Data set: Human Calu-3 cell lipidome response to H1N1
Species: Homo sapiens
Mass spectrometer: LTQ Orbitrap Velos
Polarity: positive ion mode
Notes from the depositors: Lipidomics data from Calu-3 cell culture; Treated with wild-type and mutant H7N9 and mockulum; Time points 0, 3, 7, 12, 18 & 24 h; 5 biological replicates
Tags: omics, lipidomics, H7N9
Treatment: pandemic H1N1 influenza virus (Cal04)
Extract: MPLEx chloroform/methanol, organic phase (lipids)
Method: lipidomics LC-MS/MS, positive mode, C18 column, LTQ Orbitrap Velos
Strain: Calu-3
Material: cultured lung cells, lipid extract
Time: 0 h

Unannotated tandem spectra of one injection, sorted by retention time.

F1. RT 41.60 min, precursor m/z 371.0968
101.0583 : 1 | 111.0425 : 2 | 116.9664 : 14 | 118.9819 : 2 | 129.0527 : 3 | 133.0844 : 1 | 138.9911 : 1 | 159.0130 : 2 | 161.0283 : 2 | 192.8945 : 2 | 195.0332 : 100 | 244.9541 : 2 | 252.9519 : 2 | 266.9952 : 6 | 268.9456 : 7 | 281.0472 : 1 | 285.0057 : 30 | 294.9972 : 2 | 299.0562 : 1 | 310.9924 : 9 | 329.0026 : 10 | 353.0397 : 4 | 355.0650 : 39 | 361.9564 : 2

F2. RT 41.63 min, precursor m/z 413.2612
129.0582 : 6 | 147.0338 : 4 | 219.0870 : 4 | 223.1113 : 3 | 224.8875 : 3 | 255.1799 : 41 | 269.2041 : 42 | 273.0750 : 16 | 287.3062 : 6 | 293.1583 : 5 | 299.1027 : 3 | 301.1162 : 57 | 312.2613 : 4 | 313.0745 : 6 | 325.1883 : 3 | 339.2886 : 6 | 351.0256 : 4 | 353.0791 : 11 | 354.0542 : 5 | 355.0500 : 6 | 367.1563 : 4 | 369.1563 : 6 | 371.3503 : 6 | 378.4312 : 3 | 395.2892 : 100 | 396.2340 : 23 | 403.8468 : 5 | 404.9411 : 4

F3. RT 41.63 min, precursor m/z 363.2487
109.1000 : 7 | 128.9509 : 7 | 133.0843 : 6 | 149.0212 : 100 | 165.0181 : 6 | 181.9086 : 6 | 186.9494 : 6 | 242.9391 : 8 | 251.0429 : 21 | 271.9602 : 12 | 307.1046 : 18 | 317.3187 : 6 | 322.8489 : 41 | 345.2150 : 6 | 345.2753 : 7

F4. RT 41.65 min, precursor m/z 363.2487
99.1200 : 22 | 149.0776 : 16 | 195.1118 : 3 | 196.9071 : 1 | 229.2340 : 2 | 247.0363 : 100 | 251.1091 : 2 | 257.2614 : 1 | 265.1174 : 27 | 277.3080 : 1 | 280.9976 : 3 | 289.1284 : 2 | 293.2502 : 2 | 297.3638 : 1 | 299.3323 : 2 | 302.9849 : 9 | 304.0086 : 2 | 305.0931 : 3 | 307.1486 : 6 | 317.2172 : 3 | 319.2314 : 1 | 319.9823 : 4 | 321.0803 : 3 | 327.1060 : 2 | 336.0577 : 1 | 345.2456 : 19 | 346.2250 : 6 | 354.2059 : 2

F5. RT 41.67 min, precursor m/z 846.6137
510.3028 : 4 | 524.1189 : 5 | 564.2252 : 8 | 574.4470 : 6 | 585.2235 : 7 | 586.3931 : 4 | 605.4006 : 4 | 611.3745 : 4 | 628.3004 : 6 | 644.7576 : 5 | 661.6851 : 100 | 676.7147 : 4 | 692.4806 : 4 | 726.4426 : 9 | 748.7513 : 10 | 750.2000 : 4 | 758.5702 : 5 | 759.7401 : 22 | 761.5184 : 11 | 773.4863 : 12 | 783.5468 : 5 | 787.5566 : 47 | 790.4670 : 10 | 801.7352 : 13 | 807.5396 : 5 | 828.4877 : 32 | 829.6274 : 38 | 842.0740 : 6

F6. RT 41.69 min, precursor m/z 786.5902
183.9588 : 100 | 184.8848 : 8 | 185.8370 : 5 | 284.1342 : 3 | 429.1730 : 8 | 431.2258 : 4 | 483.5852 : 3 | 503.3850 : 2 | 568.4462 : 6 | 601.6680 : 7 | 625.6755 : 4 | 627.4423 : 3 | 644.4312 : 5 | 645.5965 : 22 | 646.6382 : 4 | 666.4906 : 5 | 685.8398 : 2 | 688.7444 : 6 | 701.2731 : 2 | 702.3781 : 3 | 726.0073 : 6 | 727.5201 : 10 | 728.1223 : 4 | 729.2469 : 6 | 730.4215 : 5 | 742.9778 : 6 | 768.6084 : 39 | 769.4518 : 9

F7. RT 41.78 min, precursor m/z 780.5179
107.1262 : 3 | 117.9692 : 4 | 146.9797 : 31 | 147.0111 : 3 | 148.9103 : 4 | 184.0708 : 100 | 185.9774 : 3 | 542.4075 : 3 | 562.2462 : 7 | 575.4958 : 8 | 597.4771 : 59 | 691.7393 : 5 | 720.3903 : 8 | 721.4661 : 32 | 748.0442 : 4

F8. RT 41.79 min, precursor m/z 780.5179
184.1369 : 6 | 221.2721 : 2 | 353.3218 : 2 | 481.4729 : 2 | 494.1048 : 2 | 512.3574 : 3 | 524.4712 : 3 | 536.2981 : 2 | 562.3441 : 6 | 572.2881 : 3 | 574.3998 : 5 | 585.2343 : 2 | 597.5485 : 6 | 634.7897 : 3 | 639.6244 : 2 | 688.8951 : 2 | 720.4003 : 14 | 721.5367 : 100 | 722.8608 : 3 | 724.5447 : 3 | 737.7283 : 2 | 744.3064 : 2 | 745.4650 : 2 | 751.3220 : 2 | 752.6055 : 7 | 753.6366 : 2 | 762.7573 : 8 | 763.5345 : 4

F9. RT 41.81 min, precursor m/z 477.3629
151.0854 : 5 | 169.1040 : 6 | 193.1124 : 4 | 239.1015 : 6 | 271.2357 : 7 | 279.1828 : 5 | 290.2879 : 4 | 305.2760 : 5 | 317.2670 : 8 | 338.0980 : 7 | 339.1424 : 8 | 345.2161 : 9 | 365.3913 : 6 | 387.3936 : 5 | 392.0907 : 19 | 393.8751 : 6 | 403.3810 : 10 | 417.4529 : 26 | 419.1570 : 9 | 420.3433 : 9 | 432.3665 : 11 | 432.9686 : 8 | 435.2040 : 13 | 450.0150 : 7 | 459.3736 : 63 | 460.2318 : 100 | 460.9051 : 9 | 468.9416 : 18

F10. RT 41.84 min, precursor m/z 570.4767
177.1208 : 6 | 215.2361 : 4 | 227.1732 : 4 | 311.2650 : 10 | 359.2975 : 5 | 371.2874 : 43 | 385.3800 : 6 | 412.1564 : 7 | 435.3277 : 5 | 441.1626 : 4 | 485.2400 : 13 | 496.9655 : 6 | 507.4282 : 5 | 509.0962 : 4 | 510.2644 : 4 | 511.0501 : 3 | 512.3730 : 7 | 514.1923 : 4 | 515.3964 : 3 | 526.2722 : 4 | 527.3129 : 5 | 528.3917 : 7 | 534.6878 : 4 | 535.5124 : 6 | 548.1140 : 5 | 552.4190 : 28 | 553.4570 : 100 | 562.0158 : 41

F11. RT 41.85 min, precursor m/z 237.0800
116.9665 : 77 | 134.9768 : 11 | 152.9871 : 3 | 195.0333 : 100 | 227.9224 : 2 | 237.0801 : 7

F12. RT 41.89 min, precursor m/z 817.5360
184.1626 : 14 | 184.9885 : 11 | 219.2304 : 21 | 431.2557 : 11 | 433.2935 : 15 | 476.3392 : 13 | 479.3905 : 15 | 505.3004 : 20 | 513.2557 : 21 | 523.3527 : 18 | 599.4899 : 13 | 632.5811 : 27 | 645.7014 : 11 | 655.4911 : 16 | 657.4773 : 12 | 677.6997 : 18 | 688.4282 : 95 | 727.4445 : 12 | 732.3843 : 20 | 734.7933 : 15 | 744.4186 : 100 | 757.5396 : 53 | 758.5809 : 71 | 759.5795 : 19 | 761.4075 : 12 | 799.3982 : 51 | 800.5308 : 34 | 808.3303 : 32

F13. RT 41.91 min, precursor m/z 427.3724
101.0583 : 51 | 111.0425 : 100 | 129.0528 : 59 | 147.0630 : 5 | 165.0886 : 7 | 203.1033 : 4 | 213.0544 : 2 | 221.8675 : 2 | 269.2064 : 5 | 303.1599 : 2 | 327.3237 : 2 | 341.0221 : 3 | 351.1326 : 3 | 374.0546 : 2 | 408.1291 : 2

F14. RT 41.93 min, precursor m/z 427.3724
111.0978 : 4 | 129.0495 : 14 | 141.1088 : 3 | 147.0552 : 1 | 269.1357 : 100 | 287.1590 : 26 | 315.3365 : 2 | 339.2104 : 1 | 342.0507 : 1 | 342.9476 : 1 | 367.0821 : 3 | 383.1087 : 1 | 409.3430 : 10 | 410.2596 : 6

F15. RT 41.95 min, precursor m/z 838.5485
184.0426 : 10 | 274.1771 : 12 | 278.0086 : 9 | 402.0738 : 15 | 419.0502 : 12 | 497.3217 : 10 | 553.3988 : 10 | 620.5274 : 20 | 653.7040 : 100 | 654.5949 : 11 | 655.7324 : 14 | 656.5973 : 9 | 671.7311 : 11 | 736.6182 : 9 | 740.6422 : 12 | 751.6656 : 32 | 758.5963 : 62 | 761.2385 : 14 | 763.3260 : 10 | 778.5828 : 25 | 779.6326 : 59 | 782.5358 : 47 | 783.8652 : 12 | 790.5103 : 13 | 795.4658 : 13 | 810.4391 : 13 | 811.7433 : 11 | 820.9745 : 27

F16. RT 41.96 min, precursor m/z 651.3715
91.0530 : 2 | 107.0476 : 4 | 131.0837 : 6 | 133.0625 : 2 | 147.0783 : 17 | 159.0781 : 29 | 177.0887 : 4 | 184.0707 : 10 | 185.0743 : 2 | 251.0432 : 9 | 307.1052 : 48 | 363.1670 : 100 | 419.2290 : 13 | 475.2887 : 1 | 651.3682 : 10

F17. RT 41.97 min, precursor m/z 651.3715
159.0258 : 4 | 184.1087 : 3 | 307.1166 : 6 | 362.1725 : 2 | 363.1642 : 100 | 364.0164 : 2 | 419.1697 : 77 | 475.3675 : 16 | 547.7466 : 1 | 591.4333 : 2 | 592.0943 : 1 | 593.6438 : 2 | 595.3625 : 6 | 607.3058 : 2 | 633.4761 : 8 | 634.3572 : 1 | 642.2911 : 1

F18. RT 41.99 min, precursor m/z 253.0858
95.0844 : 8 | 108.9252 : 40 | 109.0999 : 7 | 116.9664 : 34 | 119.0838 : 4 | 123.0789 : 3 | 123.1151 : 6 | 126.1620 : 3 | 126.9354 : 10 | 132.9611 : 20 | 133.0629 : 3 | 133.0990 : 3 | 150.9538 : 17 | 150.9715 : 7 | 168.9816 : 100 | 192.9998 : 18 | 195.0333 : 39 | 196.1671 : 5 | 207.2084 : 5 | 210.1814 : 4 | 211.0274 : 14 | 211.1467 : 3 | 211.9093 : 5 | 229.9204 : 56 | 235.1301 : 4 | 235.1643 : 10 | 235.2018 : 6 | 239.9153 : 18

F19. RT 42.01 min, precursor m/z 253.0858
112.0740 : 2 | 113.1111 : 1 | 123.1350 : 2 | 134.9918 : 2 | 138.9625 : 1 | 147.1129 : 2 | 149.1646 : 2 | 151.1421 : 7 | 152.1655 : 1 | 161.2068 : 2 | 165.1919 : 3 | 169.1188 : 8 | 175.0924 : 7 | 177.0283 : 5 | 183.2353 : 2 | 193.0289 : 28 | 194.9879 : 94 | 195.9288 : 1 | 197.0670 : 8 | 207.1140 : 10 | 207.8741 : 2 | 211.0260 : 82 | 212.1694 : 2 | 217.1640 : 14 | 219.2372 : 1 | 225.2307 : 3 | 235.1370 : 100 | 236.2206 : 3

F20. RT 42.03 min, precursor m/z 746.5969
179.1709 : 1 | 184.0719 : 100 | 311.3665 : 1 | 364.3366 : 5 | 383.2683 : 2 | 463.2452 : 2 | 483.3885 : 1 | 520.3087 : 1 | 547.4388 : 5 | 548.5934 : 2 | 561.6817 : 2 | 562.9348 : 1 | 592.5514 : 1 | 605.6648 : 16 | 623.8589 : 2 | 630.5719 : 1 | 631.6378 : 2 | 648.5632 : 2 | 661.1981 : 2 | 662.1283 : 2 | 686.3118 : 3 | 702.0122 : 1 | 703.2281 : 1 | 711.4524 : 2 | 715.1547 : 1 | 728.4451 : 15 | 729.5753 : 8 | 736.9189 : 2

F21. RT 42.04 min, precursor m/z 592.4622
104.1057 : 100 | 124.9981 : 4 | 184.0706 : 18 | 592.4607 : 40

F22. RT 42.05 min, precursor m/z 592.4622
239.1223 : 7 | 323.2353 : 9 | 326.2381 : 8 | 353.2174 : 11 | 397.1579 : 7 | 407.2661 : 7 | 486.1418 : 7 | 505.5880 : 11 | 506.9598 : 24 | 515.3851 : 17 | 530.5850 : 10 | 531.5305 : 50 | 532.6151 : 38 | 533.8381 : 25 | 534.7715 : 39 | 545.0641 : 8 | 547.5797 : 11 | 548.7014 : 13 | 551.6783 : 10 | 556.6915 : 12 | 557.4252 : 15 | 565.1041 : 7 | 565.9999 : 7 | 573.6432 : 22 | 574.4838 : 89 | 575.4580 : 100 | 576.4924 : 7 | 583.9487 : 23

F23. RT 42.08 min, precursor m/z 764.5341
183.9567 : 58 | 411.9867 : 22 | 433.1630 : 8 | 449.5228 : 9 | 500.5269 : 10 | 577.7015 : 15 | 578.6660 : 25 | 579.5599 : 84 | 592.5175 : 8 | 623.6177 : 100 | 666.6029 : 33 | 667.5482 : 17 | 679.0590 : 18 | 680.2323 : 9 | 683.3843 : 21 | 697.3125 : 10 | 704.6086 : 31 | 705.5101 : 31 | 706.5566 : 28 | 720.4039 : 14 | 721.5837 : 21 | 722.4637 : 9 | 728.5482 : 9 | 729.5135 : 32 | 742.7095 : 8 | 746.5055 : 92 | 747.5016 : 39 | 756.0515 : 8

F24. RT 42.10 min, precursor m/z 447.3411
85.0950 : 9 | 99.0951 : 15 | 140.1654 : 10 | 141.0839 : 80 | 167.0028 : 5 | 205.1628 : 9 | 289.0626 : 85 | 293.1809 : 9 | 307.1994 : 38 | 331.1029 : 6 | 335.2440 : 7 | 361.9511 : 14 | 363.4392 : 6 | 379.2653 : 6 | 387.2276 : 25 | 389.1229 : 20 | 391.4326 : 18 | 395.8757 : 6 | 401.7825 : 5 | 403.2366 : 13 | 406.2581 : 12 | 408.7734 : 7 | 411.2305 : 6 | 419.6598 : 7 | 429.2876 : 100 | 430.3060 : 27 | 431.1629 : 39 | 438.1937 : 7

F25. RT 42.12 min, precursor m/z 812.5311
183.9955 : 16 | 208.0470 : 88 | 441.3840 : 10 | 530.3967 : 5 | 594.3083 : 8 | 605.7092 : 74 | 627.6556 : 76 | 628.3381 : 7 | 645.6169 : 9 | 671.8892 : 10 | 676.8451 : 5 | 689.7703 : 5 | 714.6191 : 57 | 715.4874 : 7 | 725.5837 : 100 | 737.5995 : 5 | 740.5266 : 5 | 749.6354 : 4 | 751.8627 : 5 | 752.6614 : 5 | 753.5929 : 19 | 756.5316 : 24 | 768.4348 : 5 | 784.4860 : 10 | 786.2754 : 5 | 794.5652 : 30 | 795.2933 : 5 | 804.8975 : 5

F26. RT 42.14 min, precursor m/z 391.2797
71.1016 : 5 | 113.0986 : 32 | 148.9928 : 84 | 166.9711 : 20 | 251.0970 : 2 | 260.9792 : 25 | 278.0656 : 1 | 279.1318 : 100 | 373.4277 : 4 | 374.2085 : 1

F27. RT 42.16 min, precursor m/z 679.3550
184.1369 : 27 | 361.1208 : 7 | 372.3185 : 5 | 426.8727 : 8 | 444.4001 : 15 | 523.8649 : 5 | 537.2708 : 10 | 549.4977 : 12 | 561.3151 : 6 | 575.3958 : 5 | 581.4060 : 6 | 582.3671 : 8 | 586.4926 : 5 | 590.6946 : 5 | 610.2194 : 5 | 611.8951 : 5 | 616.1874 : 11 | 621.3428 : 10 | 633.5950 : 6 | 635.5182 : 8 | 636.4104 : 6 | 643.4421 : 9 | 650.0526 : 9 | 660.5582 : 5 | 661.5249 : 80 | 662.5487 : 100 | 663.1564 : 5 | 663.7636 : 7

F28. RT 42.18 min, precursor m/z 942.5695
284.0869 : 18 | 317.3467 : 11 | 457.3526 : 15 | 499.5502 : 18 | 725.3729 : 10 | 757.8641 : 18 | 780.7863 : 29 | 782.5358 : 21 | 784.2220 : 21 | 798.5311 : 31 | 817.6006 : 12 | 822.5835 : 41 | 824.0632 : 15 | 824.8417 : 14 | 826.8468 : 13 | 839.5543 : 12 | 856.0581 : 11 | 857.3770 : 100 | 858.3059 : 31 | 862.5657 : 13 | 883.4891 : 31 | 884.3958 : 15 | 906.6127 : 15 | 910.5940 : 15 | 911.4589 : 42 | 913.0381 : 13 | 924.3904 : 51 | 925.8538 : 49

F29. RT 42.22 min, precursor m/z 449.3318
99.1285 : 3 | 163.1944 : 7 | 166.1149 : 4 | 189.0513 : 9 | 290.3532 : 4 | 293.2265 : 6 | 309.2511 : 6 | 349.2316 : 4 | 353.0696 : 6 | 363.8382 : 12 | 364.8892 : 6 | 368.3869 : 5 | 370.2589 : 6 | 383.2607 : 4 | 385.2871 : 4 | 389.3463 : 15 | 391.2730 : 12 | 393.1041 : 72 | 393.7954 : 6 | 405.1791 : 8 | 406.2072 : 5 | 413.4956 : 6 | 417.2439 : 4 | 421.2766 : 5 | 431.2886 : 100 | 432.2992 : 16 | 433.1919 : 10 | 440.9801 : 8

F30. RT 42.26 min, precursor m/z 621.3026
121.0998 : 1 | 147.1149 : 3 | 159.0784 : 4 | 189.1611 : 1 | 193.0386 : 3 | 197.1300 : 1 | 213.1608 : 3 | 215.1401 : 9 | 223.0489 : 11 | 231.0753 : 1 | 239.0444 : 1 | 241.0593 : 1 | 241.1919 : 2 | 243.1714 : 4 | 244.9945 : 2 | 271.2020 : 20 | 279.1108 : 16 | 295.1053 : 1 | 297.1221 : 1 | 321.0243 : 1 | 335.1730 : 13 | 377.0867 : 4 | 397.0545 : 2 | 433.1487 : 25 | 453.1169 : 13 | 509.1781 : 26 | 565.2417 : 4 | 621.3017 : 100

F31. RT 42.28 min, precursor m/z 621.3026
159.0533 : 1 | 215.1018 : 4 | 241.1315 : 7 | 271.1758 : 13 | 279.1130 : 5 | 335.1528 : 19 | 377.1219 : 2 | 433.1496 : 13 | 453.0736 : 3 | 509.1960 : 37 | 565.2380 : 100 | 566.0429 : 2 | 603.5910 : 1 | 604.4584 : 1

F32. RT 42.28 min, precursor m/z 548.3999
95.0846 : 1 | 98.9832 : 1 | 109.0997 : 1 | 133.0845 : 1 | 142.0246 : 2 | 155.0084 : 7 | 198.0501 : 1 | 376.3890 : 100 | 394.3990 : 48 | 474.3639 : 14 | 530.3900 : 25 | 548.3985 : 25

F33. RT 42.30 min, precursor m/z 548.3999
173.0143 : 1 | 376.3805 : 5 | 394.4187 : 30 | 474.3365 : 2 | 505.3399 : 3 | 530.3908 : 100 | 531.4551 : 10 | 539.9619 : 2

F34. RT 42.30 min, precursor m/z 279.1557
95.0841 : 13 | 109.0992 : 14 | 121.1011 : 12 | 123.1151 : 11 | 149.0214 : 100 | 179.0338 : 11 | 201.0493 : 9 | 223.0489 : 18 | 255.9153 : 10 | 261.1792 : 12 | 261.2176 : 30 | 261.2548 : 12

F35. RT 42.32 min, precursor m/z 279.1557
127.0082 : 1 | 130.1001 : 2 | 138.0293 : 1 | 139.1715 : 1 | 149.0033 : 23 | 155.1283 : 2 | 157.1677 : 1 | 165.1390 : 4 | 167.0757 : 12 | 168.0545 : 2 | 169.1082 : 3 | 183.2018 : 1 | 205.1469 : 100 | 209.2051 : 3 | 215.2015 : 3 | 217.2162 : 1 | 219.2084 : 2 | 233.2253 : 1 | 236.9144 : 7 | 244.0273 : 3 | 249.0196 : 3 | 251.0395 : 8 | 252.1849 : 2 | 261.2161 : 39 | 262.2129 : 2

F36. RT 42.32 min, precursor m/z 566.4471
104.1057 : 100 | 124.9982 : 3 | 184.0706 : 16 | 505.2953 : 1 | 566.4461 : 42

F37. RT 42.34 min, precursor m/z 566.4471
168.0362 : 7 | 184.0937 : 9 | 196.2303 : 11 | 341.2014 : 5 | 370.8096 : 10 | 372.1159 : 25 | 382.2924 : 6 | 390.0857 : 6 | 397.4024 : 9 | 423.2439 : 7 | 445.7151 : 5 | 450.0604 : 9 | 451.1197 : 7 | 465.2681 : 7 | 481.0362 : 22 | 493.3787 : 7 | 503.7292 : 8 | 505.3209 : 49 | 506.5866 : 16 | 508.2044 : 16 | 509.4224 : 16 | 510.3406 : 32 | 522.3970 : 9 | 531.4514 : 8 | 536.3536 : 8 | 548.3388 : 89 | 549.4775 : 77 | 566.4410 : 100

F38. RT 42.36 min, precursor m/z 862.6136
207.9518 : 5 | 245.0971 : 8 | 401.1110 : 7 | 477.3599 : 9 | 478.5154 : 7 | 537.0082 : 7 | 538.5891 : 12 | 556.7374 : 7 | 655.4832 : 30 | 675.6238 : 6 | 677.6030 : 32 | 727.4561 : 8 | 730.6729 : 5 | 741.5934 : 5 | 742.6008 : 11 | 744.3230 : 16 | 757.4838 : 6 | 764.7357 : 7 | 775.5215 : 100 | 802.7281 : 6 | 803.6733 : 10 | 805.1716 : 6 | 818.3149 : 7 | 819.2900 : 6 | 827.3348 : 7 | 831.4697 : 10 | 844.6337 : 44 | 845.7225 : 16

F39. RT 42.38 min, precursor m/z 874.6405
341.2202 : 2 | 485.8035 : 2 | 558.2562 : 3 | 590.2501 : 8 | 601.3519 : 3 | 604.1412 : 5 | 609.5821 : 3 | 614.6749 : 3 | 689.6542 : 100 | 690.6813 : 2 | 754.7947 : 6 | 772.4979 : 3 | 787.5231 : 22 | 788.5398 : 3 | 789.5233 : 3 | 796.6891 : 4 | 801.5132 : 3 | 811.3898 : 4 | 814.6742 : 3 | 815.8341 : 9 | 838.5258 : 3 | 842.3099 : 3 | 843.2971 : 2 | 856.4863 : 15 | 857.2407 : 15 | 866.0355 : 4 | 867.2662 : 3 | 869.1934 : 2

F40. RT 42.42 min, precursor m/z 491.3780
155.0248 : 6 | 287.2053 : 7 | 297.2159 : 8 | 303.2753 : 7 | 351.1254 : 10 | 362.2619 : 13 | 389.2992 : 8 | 391.1837 : 9 | 403.8469 : 7 | 406.8454 : 14 | 420.2666 : 10 | 428.2035 : 6 | 430.1643 : 12 | 431.1953 : 33 | 433.2694 : 23 | 435.3060 : 17 | 443.4305 : 10 | 445.3857 : 10 | 446.4151 : 16 | 447.2262 : 10 | 449.2150 : 11 | 452.8296 : 10 | 455.2368 : 20 | 473.3245 : 100 | 474.3330 : 38 | 475.1994 : 9 | 482.3944 : 11 | 483.0149 : 7

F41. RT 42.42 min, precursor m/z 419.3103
92.9217 : 2 | 105.0518 : 2 | 109.0996 : 3 | 111.0893 : 2 | 117.0683 : 7 | 119.9121 : 2 | 128.9519 : 2 | 149.0213 : 100 | 165.9502 : 2 | 205.2548 : 2 | 224.9686 : 2 | 253.9348 : 2 | 265.9995 : 2 | 345.7474 : 2 | 395.0136 : 2

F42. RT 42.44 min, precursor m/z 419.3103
127.0452 : 33 | 148.9873 : 16 | 261.1313 : 5 | 275.0452 : 100 | 279.1934 : 1 | 289.2072 : 2 | 293.1049 : 23 | 333.9028 : 1 | 359.1571 : 3 | 361.2160 : 1 | 363.0650 : 2 | 383.2629 : 1 | 384.2131 : 1 | 392.0565 : 1 | 401.4095 : 11 | 402.3978 : 2 | 410.7373 : 2

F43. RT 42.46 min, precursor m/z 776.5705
183.9934 : 100 | 185.0255 : 2 | 373.2154 : 1 | 473.1415 : 2 | 494.4938 : 3 | 502.3051 : 1 | 512.7267 : 2 | 536.4946 : 3 | 558.5318 : 2 | 575.6768 : 3 | 591.5544 : 10 | 594.5649 : 1 | 614.4709 : 4 | 632.4735 : 2 | 635.3372 : 3 | 653.2394 : 2 | 654.4827 : 1 | 662.7627 : 3 | 667.8911 : 2 | 691.3120 : 2 | 717.6038 : 4 | 731.3152 : 1 | 733.7179 : 2 | 735.1316 : 2 | 740.5522 : 2 | 756.2297 : 4 | 758.7178 : 18 | 759.7620 : 7

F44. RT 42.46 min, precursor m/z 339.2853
91.0530 : 6 | 93.0686 : 3 | 95.0844 : 17 | 97.0633 : 2 | 97.1000 : 14 | 107.0842 : 4 | 109.0997 : 13 | 111.0790 : 3 | 111.1152 : 6 | 121.0995 : 14 | 123.1153 : 7 | 125.0943 : 3 | 125.1309 : 2 | 131.0837 : 2 | 135.1150 : 13 | 137.1306 : 3 | 139.1097 : 4 | 149.1303 : 9 | 151.1464 : 2 | 153.1252 : 2 | 163.1458 : 4 | 177.1612 : 3 | 229.9196 : 2 | 247.2384 : 5 | 265.2482 : 6 | 304.3043 : 5 | 322.3143 : 4 | 339.2848 : 100

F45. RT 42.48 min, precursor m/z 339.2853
95.1339 : 7 | 109.0547 : 6 | 111.0667 : 9 | 121.1091 : 8 | 131.1050 : 14 | 135.0661 : 15 | 139.0514 : 5 | 145.1552 : 6 | 157.1277 : 9 | 163.1809 : 5 | 165.1472 : 6 | 171.1424 : 7 | 199.2430 : 5 | 209.1414 : 5 | 235.2487 : 22 | 247.2633 : 28 | 249.1916 : 5 | 255.3074 : 7 | 261.1678 : 19 | 265.2389 : 69 | 273.2865 : 5 | 279.2289 : 9 | 283.1994 : 6 | 293.2809 : 5 | 303.3779 : 17 | 304.3612 : 38 | 321.2756 : 100 | 322.3290 : 58

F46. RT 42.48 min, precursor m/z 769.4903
95.0843 : 7 | 97.0998 : 5 | 107.0846 : 2 | 109.0998 : 6 | 120.9644 : 68 | 121.0999 : 7 | 123.1155 : 3 | 124.9978 : 3 | 125.0946 : 2 | 135.1151 : 6 | 146.9795 : 5 | 149.1303 : 4 | 184.0705 : 87 | 185.0743 : 12 | 194.9994 : 10 | 219.2074 : 2 | 237.2168 : 4 | 247.2391 : 3 | 311.2537 : 100 | 313.2699 : 5 | 333.2331 : 9 | 337.2691 : 4 | 339.2845 : 95 | 361.2659 : 7 | 431.2109 : 16 | 459.2413 : 14 | 463.2131 : 3 | 465.2272 : 10

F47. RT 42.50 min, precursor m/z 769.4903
184.0814 : 4 | 195.0385 : 1 | 311.2433 : 4 | 333.2301 : 3 | 339.2941 : 5 | 359.2438 : 1 | 413.3045 : 2 | 431.1812 : 89 | 433.1237 : 4 | 441.2631 : 2 | 457.1960 : 6 | 459.2316 : 100 | 460.1226 : 5 | 533.4358 : 2 | 616.4066 : 1 | 628.7015 : 2 | 687.2415 : 2 | 709.6415 : 5 | 710.5726 : 23 | 727.5013 : 1 | 751.5380 : 8 | 752.4346 : 3 | 761.1282 : 2

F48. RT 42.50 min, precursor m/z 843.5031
91.0534 : 4 | 95.0848 : 4 | 97.1006 : 2 | 109.1002 : 2 | 119.0846 : 3 | 120.9646 : 58 | 130.8423 : 2 | 131.0835 : 3 | 135.1150 : 3 | 176.9885 : 2 | 184.0709 : 24 | 195.0002 : 12 | 253.1774 : 2 | 283.0144 : 3 | 339.2848 : 100 | 348.9902 : 2 | 354.3686 : 2 | 361.2657 : 11 | 385.2686 : 77 | 407.2502 : 87 | 425.2599 : 3 | 441.2367 : 4 | 459.2424 : 44 | 487.2159 : 4 | 505.2250 : 77 | 681.4119 : 2 | 743.6653 : 3 | 756.4567 : 2

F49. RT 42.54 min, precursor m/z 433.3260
98.9830 : 100 | 114.9367 : 2 | 149.0213 : 45 | 166.8741 : 2 | 208.9504 : 15 | 210.9469 : 17 | 213.7592 : 2

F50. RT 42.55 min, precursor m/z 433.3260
99.0811 : 10 | 127.0880 : 48 | 141.0860 : 52 | 149.0314 : 6 | 167.0734 : 1 | 208.9618 : 6 | 210.9529 : 10 | 213.0757 : 1 | 274.2200 : 4 | 275.1250 : 65 | 287.0352 : 2 | 289.0777 : 71 | 293.1424 : 36 | 307.2762 : 27 | 318.9645 : 10 | 320.9292 : 100 | 322.0453 : 4 | 322.9086 : 87 | 324.0642 : 2 | 373.0030 : 2 | 375.3817 : 1 | 377.2270 : 2 | 397.2487 : 3 | 415.3867 : 4 | 416.3436 : 4

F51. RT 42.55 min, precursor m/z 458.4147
98.0953 : 3 | 116.1055 : 3 | 156.1362 : 16 | 174.1465 : 100 | 192.1568 : 1 | 325.3060 : 56 | 440.4042 : 6 | 458.4144 : 90
